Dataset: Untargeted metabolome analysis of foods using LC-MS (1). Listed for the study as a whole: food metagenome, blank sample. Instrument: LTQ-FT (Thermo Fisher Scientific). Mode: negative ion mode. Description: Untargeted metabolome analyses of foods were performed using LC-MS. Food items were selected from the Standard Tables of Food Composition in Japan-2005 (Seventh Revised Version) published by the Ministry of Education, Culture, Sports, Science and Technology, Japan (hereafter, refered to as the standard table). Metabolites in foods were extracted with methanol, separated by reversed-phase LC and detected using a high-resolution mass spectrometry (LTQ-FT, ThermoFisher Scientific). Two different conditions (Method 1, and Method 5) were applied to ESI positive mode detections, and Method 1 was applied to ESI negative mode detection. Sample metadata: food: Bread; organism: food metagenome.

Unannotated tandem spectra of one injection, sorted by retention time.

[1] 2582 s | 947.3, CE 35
medium (5-30%): 300.2 922.4 924.8 932.3
large (>30%): 315.1

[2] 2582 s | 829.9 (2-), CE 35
medium (5-30%): 786.6 800.4
large (>30%): 785.9 808.1

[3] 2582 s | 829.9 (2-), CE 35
small (<5%): 809.0
large (>30%): 786.2 808.1

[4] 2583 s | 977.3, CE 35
small (<5%): 795.3 896.5 923.2 960.6
medium (5-30%): 315.0 330.1 858.3 873.4 916.4 945.0 947.4 955.2 959.2 961.7
large (>30%): 345.2

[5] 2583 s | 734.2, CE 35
medium (5-30%): 284.3 350.7 419.3 454.5 530.3 631.3 645.7 647.9 667.2 686.5 688.2 698.5 703.1 707.0 711.4 718.0
large (>30%): 584.4 647.2 652.6 668.8 685.2 689.6 690.4 697.8 712.4 715.5 716.4 724.7

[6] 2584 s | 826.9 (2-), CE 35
small (<5%): 672.8
medium (5-30%): 355.3 453.3 752.5 770.5 782.8 786.5 787.6 804.4 849.4 884.6 1165.8 1166.8 1184.6
large (>30%): 452.4 809.1 883.5 1183.5

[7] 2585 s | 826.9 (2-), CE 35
small (<5%): 1166.5
medium (5-30%): 355.2 453.2 753.4 770.4 771.5 787.6 849.4 1165.5 1184.5
large (>30%): 452.3 752.4 786.5 809.2 883.4 884.5 1183.5

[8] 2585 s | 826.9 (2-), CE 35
small (<5%): 444.3 599.4 754.5 850.4
medium (5-30%): 355.3 356.3 453.3 753.4 770.4 771.4 786.5 787.5 810.1 849.4 885.4 1165.6 1166.6 1185.7
large (>30%): 452.3 752.4 809.2 883.5 884.5 1183.5 1184.6

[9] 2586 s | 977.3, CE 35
small (<5%): 899.2
medium (5-30%): 315.1 330.1 814.6 929.9 945.3 947.5 958.5 959.3
large (>30%): 345.2

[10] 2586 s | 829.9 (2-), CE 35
small (<5%): 777.5 1186.6
medium (5-30%): 600.1 697.3 776.9 799.3 800.5 808.5 811.4 812.3
large (>30%): 786.1 807.9

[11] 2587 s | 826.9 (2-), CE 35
medium (5-30%): 355.3 453.4 753.4 787.6 809.0 809.7 849.4 884.5 1165.5 1184.5
large (>30%): 452.3 752.4 770.4 786.5 883.4 1183.5

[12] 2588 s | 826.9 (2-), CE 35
small (<5%): 850.4
medium (5-30%): 355.3 453.3 753.4 770.4 771.4 787.6 810.1 849.4 884.4 1165.6 1166.5
large (>30%): 452.3 752.4 786.5 809.2 883.4 1183.5 1184.5

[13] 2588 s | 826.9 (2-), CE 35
small (<5%): 470.2 1280.6
medium (5-30%): 355.2 453.3 753.4 770.5 771.5 787.6 810.2 849.4 885.5 1165.6 1166.6 1185.5
large (>30%): 452.2 752.4 786.5 809.3 883.4 884.4 1183.5 1184.5

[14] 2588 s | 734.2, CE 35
small (<5%): 289.3 713.0
medium (5-30%): 472.3 483.0 528.4 559.3 563.1 571.1 586.2 603.6 604.9 608.5 631.7 644.6 652.4 656.5 660.2 661.1 672.5 688.1 689.0 711.7 715.0 718.0 719.1
large (>30%): 716.4 724.4 725.1

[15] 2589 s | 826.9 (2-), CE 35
medium (5-30%): 355.4 453.2 454.3 599.5 713.3 754.5 770.3 771.4 772.4 786.4 788.5 810.5 849.4 850.4 885.4 886.5 1166.6 1167.6 1183.6 1185.5
large (>30%): 452.3 752.4 753.4 787.4 809.7 883.4 884.4 1184.6

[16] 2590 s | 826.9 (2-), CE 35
medium (5-30%): 355.3 770.3 787.5 809.2 849.3 884.5 1165.6 1184.6
large (>30%): 452.3 752.3 786.5 883.4 1183.5

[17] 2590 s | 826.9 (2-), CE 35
small (<5%): 867.4 1166.5 1185.7
medium (5-30%): 355.3 453.3 753.5 770.3 771.4 787.4 809.0 809.6 849.4 1165.6 1184.5 1280.7
large (>30%): 452.3 752.4 786.5 883.4 884.5 1183.5

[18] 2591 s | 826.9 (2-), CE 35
small (<5%): 356.3
medium (5-30%): 355.3 453.3 753.4 754.4 770.3 771.3 787.6 810.1 849.4 885.5 1165.6 1166.7 1185.6
large (>30%): 452.3 752.3 786.5 809.2 883.4 884.5 1183.6 1184.6

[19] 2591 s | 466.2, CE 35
small (<5%): 145.0
medium (5-30%): 320.3 346.2
large (>30%): 316.2

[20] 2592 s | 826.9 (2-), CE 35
medium (5-30%): 355.3 356.2 453.3 454.2 470.1 599.6 752.3 753.4 770.4 771.4 772.4 786.5 787.6 788.4 810.5 811.5 849.4 850.3 1166.7 1186.5
large (>30%): 452.2 809.7 883.5 884.4 885.3 1183.5 1184.5 1185.6

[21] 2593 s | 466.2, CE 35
small (<5%): 145.0 317.2
medium (5-30%): 320.3 346.2
large (>30%): 316.2

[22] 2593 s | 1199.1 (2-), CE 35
large (>30%): 1177.3

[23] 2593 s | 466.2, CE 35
small (<5%): 148.9 346.2 347.3
medium (5-30%): 145.0 320.2 321.2 451.5
large (>30%): 316.2 317.2

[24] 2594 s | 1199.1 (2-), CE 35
medium (5-30%): 1977.5
large (>30%): 1177.1

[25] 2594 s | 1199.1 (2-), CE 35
medium (5-30%): 1974.7
large (>30%): 1177.4 1178.1

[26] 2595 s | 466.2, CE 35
small (<5%): 145.0
medium (5-30%): 320.2 346.3
large (>30%): 316.2

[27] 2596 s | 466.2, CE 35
small (<5%): 145.0
medium (5-30%): 320.3 321.4 346.3 347.3
large (>30%): 316.2 317.2

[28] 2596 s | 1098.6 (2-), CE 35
small (<5%): 910.3 1064.5
medium (5-30%): 907.0 936.9 958.8 1007.2 1015.9 1016.7 1059.0 1059.7 1063.5 1115.4 1133.5 1962.5
large (>30%): 1067.8 1076.7 1081.0 1081.6

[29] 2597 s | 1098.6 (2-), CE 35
small (<5%): 1017.0 1071.6 1074.2
medium (5-30%): 897.4 936.7 985.2 1016.2 1045.7 1058.3 1059.1 1063.6 1068.2 1076.4 1081.7
large (>30%): 958.5 1067.5 1080.8 1998.1

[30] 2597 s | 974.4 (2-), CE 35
small (<5%): 510.2 809.8 832.5 949.0 1316.3 1422.6
medium (5-30%): 792.4 824.5 825.2 901.1 919.0 930.3 941.8 944.7 948.0 951.6 953.5 960.5 1263.7 1420.7 1421.6 1438.2 1438.8 1439.8
large (>30%): 950.8 956.7 957.5 959.6

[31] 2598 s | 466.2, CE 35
small (<5%): 321.3 346.2
medium (5-30%): 144.9 320.2
large (>30%): 316.2 317.2

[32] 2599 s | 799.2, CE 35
small (<5%): 271.1
medium (5-30%): 299.1 314.1
large (>30%): 329.2

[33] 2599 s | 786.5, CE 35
medium (5-30%): 281.5 283.3 417.4 419.3 742.7 764.9
large (>30%): 699.4

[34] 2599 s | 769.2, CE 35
small (<5%): 747.1
medium (5-30%): 256.1 545.1 751.1 753.7
large (>30%): 284.0 299.1

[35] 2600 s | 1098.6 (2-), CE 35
small (<5%): 1007.8 1064.6 1072.8 1918.8
medium (5-30%): 888.4 936.9 965.6 984.9 1007.0 1016.4 1017.3 1046.4 1054.8 1058.7 1059.6 1063.6 1072.2 1075.1 1083.7 1115.4 1117.3 1133.4
large (>30%): 958.7 1067.5 1068.2 1076.7 1081.0 1081.6

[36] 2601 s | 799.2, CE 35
medium (5-30%): 271.0 299.2 314.2
large (>30%): 329.1

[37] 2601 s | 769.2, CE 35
small (<5%): 256.2 751.4
medium (5-30%): 545.3 747.7
large (>30%): 284.1 299.1

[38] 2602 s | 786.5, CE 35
small (<5%): 281.3
medium (5-30%): 417.4 419.4 742.0 768.6
large (>30%): 699.4

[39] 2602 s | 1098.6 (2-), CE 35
small (<5%): 1007.1 1059.2 1084.0 1115.6
medium (5-30%): 936.6 958.6 1063.5 1072.1 1076.4 1083.2
large (>30%): 1067.6 1080.7 1947.0

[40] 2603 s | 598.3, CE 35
small (<5%): 283.2 514.2 531.1 560.4 581.1
medium (5-30%): 257.3 339.2 356.6 427.5 452.2 464.3 465.1 535.4 552.4 561.6 575.6 576.8 580.2 583.2 589.2
large (>30%): 466.4

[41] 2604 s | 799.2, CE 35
medium (5-30%): 271.1 299.1 314.2
large (>30%): 329.2

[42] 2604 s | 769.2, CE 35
small (<5%): 284.9 751.4
medium (5-30%): 256.1 425.3 545.4 750.5 759.7
large (>30%): 284.1 299.1

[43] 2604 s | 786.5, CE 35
small (<5%): 417.3
medium (5-30%): 283.3 415.3 419.4 764.7 768.9
large (>30%): 699.4

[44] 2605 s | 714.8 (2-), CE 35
small (<5%): 696.7
medium (5-30%): 655.0 676.1 685.0
large (>30%): 633.9 670.0

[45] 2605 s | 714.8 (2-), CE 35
small (<5%): 706.0
medium (5-30%): 634.5 655.0 676.1 684.8 685.5
large (>30%): 633.9 670.1

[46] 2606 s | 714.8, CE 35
medium (5-30%): 634.5 654.8 670.5 675.8 684.8 696.8
large (>30%): 633.9 669.9

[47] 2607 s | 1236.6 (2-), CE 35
medium (5-30%): 766.4 1212.8
large (>30%): 1221.8

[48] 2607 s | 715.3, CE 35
medium (5-30%): 655.1 676.1 685.1 697.1
large (>30%): 634.1 670.1

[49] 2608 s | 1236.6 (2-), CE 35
medium (5-30%): 766.5 1206.6 1212.6
large (>30%): 1221.5

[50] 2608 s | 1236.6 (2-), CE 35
small (<5%): 1207.4
medium (5-30%): 766.5 1212.8 1213.6 1222.6
large (>30%): 1221.9

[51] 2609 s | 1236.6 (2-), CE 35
medium (5-30%): 766.3 1206.7 1212.8 1952.8
large (>30%): 1221.8
